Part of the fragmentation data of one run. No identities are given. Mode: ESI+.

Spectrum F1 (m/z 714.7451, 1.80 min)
{"data": [[53.920,49],[82.922,77],[122.924,996],[156.880,73],[190.912,458],[206.887,300],[242.926,75],[258.899,660],[274.873,999],[290.847,97],[334.857,66],[342.861,109],[394.870,61],[410.847,83]]}

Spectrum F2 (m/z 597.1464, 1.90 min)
{"data": [[64.927,58],[119.142,59],[136.061,109],[237.084,51],[268.102,84],[330.059,89],[334.778,168],[334.816,47],[334.835,48],[335.940,65],[391.102,95],[409.095,63],[417.081,365],[435.090,233],[579.131,124],[582.623,59],[597.143,999]]}

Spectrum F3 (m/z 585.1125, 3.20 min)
{"data": [[165.803,43],[219.017,127],[225.813,43],[237.028,92],[249.007,126],[267.017,63],[289.038,81],[291.013,45],[299.023,58],[304.019,58],[317.031,61],[334.681,68],[334.718,145],[341.032,49],[359.043,161],[377.054,569],[395.064,999],[423.064,56],[521.092,60],[539.106,321],[564.466,47],[567.058,60]]}

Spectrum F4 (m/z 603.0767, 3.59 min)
{"data": [[50.006,33],[82.921,46],[98.874,43],[102.053,36],[120.105,42],[137.023,50],[190.157,46],[224.040,42],[303.048,72],[334.670,110],[334.727,56],[334.840,49],[422.722,46],[487.436,42],[547.087,140],[603.076,999]]}

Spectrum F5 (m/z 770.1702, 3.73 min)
{"data": [[84.104,21],[129.066,46],[136.040,29],[160.954,17],[199.071,93],[199.087,18],[257.076,65],[305.011,232],[331.027,42],[333.006,999],[335.021,122],[359.022,190],[376.046,104],[442.056,38],[462.048,457],[479.006,36],[479.074,571],[493.100,19],[533.085,358],[545.086,52],[608.118,248]]}

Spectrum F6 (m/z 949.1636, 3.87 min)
{"data": [[66.079,20],[80.043,23],[185.042,83],[314.813,27],[549.976,28],[625.057,479],[647.166,27],[747.608,35],[787.109,999],[788.587,30],[904.473,27],[949.163,478]]}

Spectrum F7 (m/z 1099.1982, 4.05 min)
{"data": [[135.084,15],[151.071,16],[310.805,16],[452.986,27],[453.045,303],[711.079,25],[729.086,55],[739.068,76],[747.525,37],[757.086,116],[761.830,19],[775.092,999],[844.401,18]]}

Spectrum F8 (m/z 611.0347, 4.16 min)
{"data": [[71.050,97],[85.029,179],[210.991,117],[262.985,92],[280.996,295],[287.054,663],[299.006,331],[303.049,999],[316.996,81],[319.012,206],[323.004,80],[335.006,105],[344.991,206],[363.003,164],[387.002,111],[449.070,588],[469.566,78],[474.993,105],[505.012,118],[533.003,178],[551.014,90],[582.884,82]]}

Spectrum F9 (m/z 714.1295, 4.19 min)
{"data": [[162.840,18],[201.019,25],[219.029,206],[241.049,30],[257.043,69],[259.022,25],[269.044,85],[285.039,102],[303.049,589],[303.082,42],[304.054,34],[331.044,413],[334.663,48],[334.698,46],[348.745,23],[349.055,999],[366.031,25],[542.653,22],[616.276,23]]}

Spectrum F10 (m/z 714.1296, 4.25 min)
{"data": [[143.013,29],[160.807,27],[219.029,200],[257.043,74],[269.044,95],[285.039,113],[303.050,706],[304.053,45],[331.044,460],[334.659,35],[334.692,61],[334.726,40],[349.055,999],[472.821,33],[472.964,39],[670.451,35]]}

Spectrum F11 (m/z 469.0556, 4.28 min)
{"data": [[82.911,54],[263.854,53],[298.987,98],[304.089,81],[304.998,236],[316.997,446],[319.013,180],[328.994,67],[334.658,161],[334.704,142],[335.007,292],[337.018,72],[344.991,712],[347.007,340],[359.007,73],[363.002,999],[377.017,109],[387.002,784],[405.015,213],[423.023,198]]}

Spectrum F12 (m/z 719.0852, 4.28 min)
{"data": [[223.000,15],[325.031,114],[343.041,15],[353.026,131],[371.037,999]]}

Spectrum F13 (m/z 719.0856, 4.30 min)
{"data": [[325.031,134],[343.040,18],[353.026,122],[371.037,999]]}

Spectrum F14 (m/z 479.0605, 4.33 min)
{"data": [[137.023,19],[177.018,14],[189.009,12],[257.808,14],[295.193,12],[302.042,14],[303.048,55],[317.066,145],[334.663,35],[334.702,17],[335.024,13],[395.039,189],[435.068,14],[437.049,97],[459.764,11],[479.061,999]]}

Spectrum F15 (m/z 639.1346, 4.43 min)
{"data": [[50.044,24],[82.922,30],[128.041,32],[136.989,27],[153.018,75],[168.120,30],[232.737,31],[303.049,121],[309.026,34],[313.033,57],[334.665,71],[334.700,66],[359.174,37],[417.062,40],[431.075,64],[441.058,59],[459.070,999],[477.082,58],[493.021,107]]}

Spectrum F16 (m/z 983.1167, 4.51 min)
{"data": [[82.918,31],[91.952,19],[335.916,21],[356.970,28],[374.978,86],[392.990,28],[416.990,269],[428.990,50],[434.365,20],[440.991,117],[452.991,55],[453.303,21],[459.004,26],[519.022,235],[658.000,45],[659.010,999],[824.480,25]]}

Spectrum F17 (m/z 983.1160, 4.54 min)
{"data": [[222.106,20],[366.732,22],[374.978,51],[388.957,39],[392.990,32],[416.990,205],[440.989,68],[452.990,50],[495.258,22],[519.021,236],[574.379,22],[658.005,74],[659.011,999],[746.313,41],[848.857,23],[968.153,23]]}

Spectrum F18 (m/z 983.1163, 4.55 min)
{"data": [[138.997,43],[392.989,56],[416.990,146],[440.988,94],[452.991,56],[519.020,223],[659.011,999],[746.230,68],[820.705,45]]}

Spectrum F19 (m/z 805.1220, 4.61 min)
{"data": [[106.851,42],[193.812,48],[334.678,132],[334.714,106],[491.054,130],[643.068,999],[644.119,52],[746.387,75],[766.960,49],[805.120,523]]}

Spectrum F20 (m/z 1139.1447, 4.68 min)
{"data": [[340.997,62],[359.009,74],[377.017,588],[395.028,189],[401.018,128],[419.027,269],[443.028,95],[455.026,63],[467.027,58],[473.040,96],[485.038,162],[503.049,596],[521.060,395],[527.049,999],[545.059,403],[563.067,65],[589.054,167],[643.039,90],[661.052,120],[746.258,55],[847.102,504],[1069.596,56]]}

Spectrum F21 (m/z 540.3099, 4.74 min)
{"data": [[60.081,26],[127.032,141],[145.043,42],[185.098,302],[186.106,49],[230.095,23],[321.163,24],[401.225,17],[419.236,95],[478.311,27],[496.320,999],[540.311,44]]}

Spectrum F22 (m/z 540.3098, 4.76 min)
{"data": [[127.032,115],[185.098,312],[186.105,35],[227.279,31],[334.894,36],[419.236,77],[478.309,42],[496.321,999],[508.437,28],[540.310,55]]}

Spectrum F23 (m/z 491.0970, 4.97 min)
{"data": [[115.944,42],[253.051,56],[327.065,999],[329.046,82],[334.666,54],[339.066,54],[341.045,126],[341.081,88],[343.064,49],[355.060,467],[369.078,54],[373.072,116],[379.057,50],[381.077,99],[383.054,478],[395.056,52],[397.071,75],[398.080,53],[409.071,152],[437.065,118],[455.075,92]]}

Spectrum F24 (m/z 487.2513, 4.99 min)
{"data": [[70.897,13],[73.968,13],[185.042,125],[324.022,22],[325.031,85],[325.070,40],[353.066,46],[385.110,17],[469.239,22],[487.250,999]]}

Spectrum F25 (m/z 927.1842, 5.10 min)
{"data": [[82.913,40],[85.029,44],[153.018,136],[244.067,39],[262.796,42],[273.039,193],[301.033,151],[302.042,248],[303.049,881],[313.034,310],[334.716,147],[381.123,42],[395.749,37],[585.062,116],[603.076,999],[746.253,86],[922.619,44]]}

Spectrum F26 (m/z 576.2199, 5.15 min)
{"data": [[66.001,46],[90.083,44],[119.913,51],[216.796,50],[229.098,193],[230.102,141],[252.089,155],[257.092,75],[281.092,51],[290.063,51],[307.143,118],[329.114,399],[331.126,132],[334.690,111],[334.730,184],[347.123,162],[456.175,512],[466.160,466],[494.193,56],[540.196,175],[558.206,999],[576.220,186]]}

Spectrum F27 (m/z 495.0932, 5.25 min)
{"data": [[133.028,24],[137.061,14],[177.018,22],[273.039,58],[287.055,40],[301.034,107],[313.033,18],[327.050,28],[334.746,68],[337.070,56],[371.041,25],[379.084,27],[421.092,55],[422.821,16],[449.085,73],[451.103,89],[477.080,120],[495.092,999]]}

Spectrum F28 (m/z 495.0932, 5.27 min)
{"data": [[80.072,17],[82.921,20],[177.019,19],[208.001,17],[273.039,64],[301.032,94],[327.050,35],[334.727,33],[334.767,72],[337.071,42],[348.175,20],[386.419,22],[421.091,39],[422.833,31],[449.085,56],[451.102,101],[454.369,22],[477.079,126],[495.091,999]]}

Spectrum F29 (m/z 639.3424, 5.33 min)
{"data": [[51.923,30],[82.927,44],[82.931,42],[153.018,79],[154.892,38],[205.215,40],[235.990,37],[250.094,45],[250.213,52],[274.199,37],[303.051,59],[304.053,65],[334.762,75],[334.802,141],[339.107,54],[339.147,999],[357.159,185],[380.177,49],[639.339,78]]}

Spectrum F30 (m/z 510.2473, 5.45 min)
{"data": [[82.916,29],[84.075,18],[137.060,152],[149.096,22],[164.110,21],[179.106,22],[203.179,27],[231.175,68],[249.184,119],[277.179,999],[295.190,107],[320.223,41],[324.358,21],[334.732,35],[334.772,65],[334.852,21],[351.216,674],[369.227,285],[422.785,20]]}

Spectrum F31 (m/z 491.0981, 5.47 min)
{"data": [[327.065,999],[341.044,163],[341.082,48],[351.064,46],[353.080,62],[355.060,460],[359.054,54],[367.060,53],[369.076,100],[373.071,107],[381.076,140],[383.054,500],[385.070,49],[391.060,54],[395.055,50],[397.070,110],[401.064,56],[409.070,165],[413.066,49],[437.065,146],[455.074,71],[491.097,52]]}

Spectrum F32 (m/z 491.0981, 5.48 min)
{"data": [[203.034,40],[327.065,999],[341.044,134],[341.082,62],[343.060,37],[353.080,48],[355.060,445],[359.053,34],[367.061,34],[369.077,81],[373.071,106],[381.075,91],[383.054,431],[385.069,64],[391.060,50],[395.056,64],[397.068,85],[409.071,138],[427.080,36],[437.065,142],[455.075,73],[491.098,48]]}

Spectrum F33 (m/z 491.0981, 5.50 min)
{"data": [[175.039,46],[327.065,999],[339.065,50],[341.043,195],[341.080,66],[353.082,45],[355.059,492],[359.053,52],[367.060,61],[369.075,99],[373.068,142],[381.074,110],[383.054,446],[385.069,101],[395.055,81],[397.071,120],[409.072,216],[413.066,71],[427.082,53],[437.066,194],[455.076,92],[491.096,77]]}

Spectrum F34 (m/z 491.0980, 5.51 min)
{"data": [[253.048,217],[327.065,999],[334.770,140],[339.065,95],[341.044,290],[343.060,120],[355.060,437],[357.076,177],[367.059,167],[369.075,125],[381.075,243],[383.054,435],[385.070,216],[391.059,109],[395.054,275],[397.070,128],[409.069,424],[413.064,305],[427.082,195],[437.064,430],[455.074,157],[491.095,145]]}

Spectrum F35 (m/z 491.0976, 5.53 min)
{"data": [[253.049,293],[327.064,999],[341.043,361],[341.082,162],[343.060,204],[353.080,165],[355.059,555],[357.075,189],[367.058,268],[381.075,394],[383.055,395],[385.070,400],[391.058,180],[395.054,541],[397.070,180],[409.069,628],[413.065,640],[419.055,164],[427.080,250],[437.065,600],[455.076,156],[491.096,162]]}

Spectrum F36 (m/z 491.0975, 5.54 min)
{"data": [[239.034,140],[253.049,300],[327.064,999],[334.769,196],[341.044,422],[355.059,464],[357.075,265],[367.060,199],[373.069,135],[381.074,362],[383.054,331],[385.071,359],[391.059,154],[395.055,489],[397.070,147],[409.070,617],[413.064,516],[414.072,132],[427.079,285],[437.064,532],[455.077,220],[491.095,193]]}

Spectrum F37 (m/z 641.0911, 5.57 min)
{"data": [[82.925,32],[82.929,41],[82.973,33],[143.963,35],[155.095,35],[204.094,34],[250.035,39],[334.749,75],[334.788,112],[382.400,38],[422.819,50],[479.037,999],[550.329,40],[641.089,452]]}

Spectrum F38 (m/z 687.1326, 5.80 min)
{"data": [[185.042,290],[223.036,741],[249.753,56],[325.031,181],[325.153,68],[467.214,65],[487.084,518],[657.178,74],[687.130,999]]}

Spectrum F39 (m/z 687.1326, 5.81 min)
{"data": [[68.986,62],[185.042,256],[223.036,643],[325.032,236],[378.828,71],[487.084,535],[495.228,75],[653.097,75],[687.130,999]]}

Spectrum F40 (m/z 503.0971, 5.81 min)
{"data": [[61.939,15],[67.002,15],[183.044,39],[201.054,55],[255.065,480],[303.049,999],[329.064,37],[341.102,31],[388.102,29],[444.427,20],[503.096,533]]}

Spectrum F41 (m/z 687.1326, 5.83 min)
{"data": [[154.065,55],[185.042,289],[223.036,899],[270.317,58],[325.032,187],[487.083,673],[687.131,999]]}

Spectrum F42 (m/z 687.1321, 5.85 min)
{"data": [[73.048,41],[185.042,347],[223.036,805],[245.942,50],[325.032,175],[487.083,662],[656.785,48],[687.130,999]]}

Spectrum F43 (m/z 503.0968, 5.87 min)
{"data": [[130.040,17],[137.024,17],[183.044,17],[201.054,54],[203.187,17],[255.065,74],[282.352,18],[303.049,999],[316.940,18],[329.066,108],[334.821,54],[341.101,21],[388.102,23],[451.532,21],[486.434,19],[503.097,517]]}

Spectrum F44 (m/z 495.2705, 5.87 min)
{"data": [[55.055,44],[73.065,79],[184.112,179],[186.128,134],[195.830,47],[198.127,60],[218.067,87],[242.117,600],[256.133,47],[259.144,59],[283.143,261],[325.154,70],[330.168,94],[334.803,62],[334.840,179],[334.917,44],[359.195,150],[385.176,120],[403.134,76],[403.185,999],[421.197,188],[422.909,53]]}

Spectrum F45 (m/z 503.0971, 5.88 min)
{"data": [[128.845,23],[168.860,25],[182.976,24],[183.044,49],[201.054,59],[255.064,53],[278.292,24],[299.057,25],[303.049,999],[329.066,127],[334.816,66],[334.854,46],[334.950,22],[341.102,45],[377.155,145],[422.942,29],[503.096,580]]}

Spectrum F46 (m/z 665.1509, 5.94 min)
{"data": [[61.029,20],[85.029,38],[91.039,27],[97.029,16],[127.039,14],[183.044,23],[201.054,41],[303.049,699],[329.065,171],[334.785,20],[503.097,999]]}

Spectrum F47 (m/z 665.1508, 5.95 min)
{"data": [[61.029,20],[85.029,29],[91.039,31],[97.029,19],[183.044,14],[201.055,30],[303.049,633],[329.065,255],[503.097,999]]}

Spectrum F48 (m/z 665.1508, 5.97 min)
{"data": [[61.029,22],[85.029,32],[91.039,34],[97.028,16],[201.054,34],[303.049,699],[329.065,225],[503.096,999]]}

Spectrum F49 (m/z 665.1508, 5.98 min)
{"data": [[61.029,20],[73.029,17],[85.029,29],[91.039,36],[97.029,13],[127.039,10],[183.044,18],[201.054,31],[303.049,717],[311.243,10],[329.065,145],[334.780,36],[503.097,999]]}

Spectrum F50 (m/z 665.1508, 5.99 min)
{"data": [[61.029,23],[73.029,12],[85.029,28],[91.039,27],[183.044,13],[194.846,10],[201.054,34],[303.049,736],[329.065,168],[334.832,29],[334.871,13],[334.890,14],[422.921,11],[503.097,999]]}

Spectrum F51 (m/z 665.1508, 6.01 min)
{"data": [[61.029,22],[82.921,13],[85.029,22],[91.039,35],[183.044,21],[201.054,29],[224.800,11],[303.049,700],[329.065,126],[334.811,21],[334.850,36],[334.927,10],[420.262,14],[422.918,12],[503.096,999],[585.803,10]]}

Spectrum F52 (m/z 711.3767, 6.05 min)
{"data": [[156.038,13],[166.924,14],[197.015,15],[211.841,17],[257.083,38],[267.067,999],[268.070,40],[271.062,34],[273.194,15],[285.078,330],[308.094,53],[334.814,29],[334.853,53],[334.912,17],[347.130,217],[348.134,20],[365.140,245],[366.145,21],[383.151,713],[384.156,32],[670.445,21]]}

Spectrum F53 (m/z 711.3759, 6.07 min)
{"data": [[52.019,41],[96.890,47],[109.956,44],[205.223,47],[267.039,66],[267.068,999],[285.079,239],[308.094,81],[334.826,136],[334.865,82],[334.886,54],[347.128,213],[365.140,311],[383.151,824],[384.155,85],[384.704,57],[612.075,66]]}

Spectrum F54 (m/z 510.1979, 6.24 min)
{"data": [[72.081,36],[156.065,127],[168.102,30],[182.081,149],[196.096,120],[211.156,128],[212.092,106],[230.102,999],[236.163,32],[237.099,51],[239.151,43],[256.117,38],[256.154,244],[267.182,73],[282.097,86],[314.124,40],[329.182,52],[356.169,49],[357.178,84],[464.188,43],[492.182,36],[510.195,231]]}

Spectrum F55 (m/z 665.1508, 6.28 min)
{"data": [[82.926,26],[85.029,34],[91.040,29],[111.133,25],[201.055,71],[286.208,30],[295.370,26],[303.049,940],[329.063,27],[334.827,27],[334.867,118],[503.096,999],[550.396,32],[654.647,27]]}

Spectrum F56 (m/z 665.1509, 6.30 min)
{"data": [[57.022,21],[82.962,26],[85.029,46],[201.054,32],[303.049,855],[334.879,124],[503.097,999]]}

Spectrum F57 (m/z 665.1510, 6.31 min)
{"data": [[82.909,27],[97.028,39],[184.074,46],[184.091,29],[201.053,35],[249.154,37],[260.796,39],[303.049,932],[334.877,127],[334.947,29],[503.097,999],[550.989,31]]}

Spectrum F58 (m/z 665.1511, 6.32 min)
{"data": [[85.029,42],[91.039,29],[127.039,29],[159.072,28],[184.073,108],[201.056,46],[303.049,890],[303.082,58],[335.260,32],[340.335,37],[428.229,29],[432.737,37],[457.342,28],[503.097,999],[503.169,61],[534.136,38],[557.496,33]]}

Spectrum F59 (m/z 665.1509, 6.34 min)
{"data": [[73.029,34],[91.039,67],[183.044,32],[303.049,905],[334.857,82],[334.902,118],[348.053,42],[354.154,33],[503.097,999],[552.670,39]]}

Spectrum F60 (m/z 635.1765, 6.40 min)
{"data": [[68.002,11],[82.912,19],[89.060,12],[107.049,71],[110.972,12],[149.059,12],[165.102,12],[263.102,13],[305.372,16],[309.042,18],[310.046,63],[324.062,298],[325.070,501],[334.833,32],[334.873,38],[422.965,20],[473.123,999]]}

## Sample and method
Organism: Cypripedium reginae
Instrument: Orbitrap Fusion
Sample: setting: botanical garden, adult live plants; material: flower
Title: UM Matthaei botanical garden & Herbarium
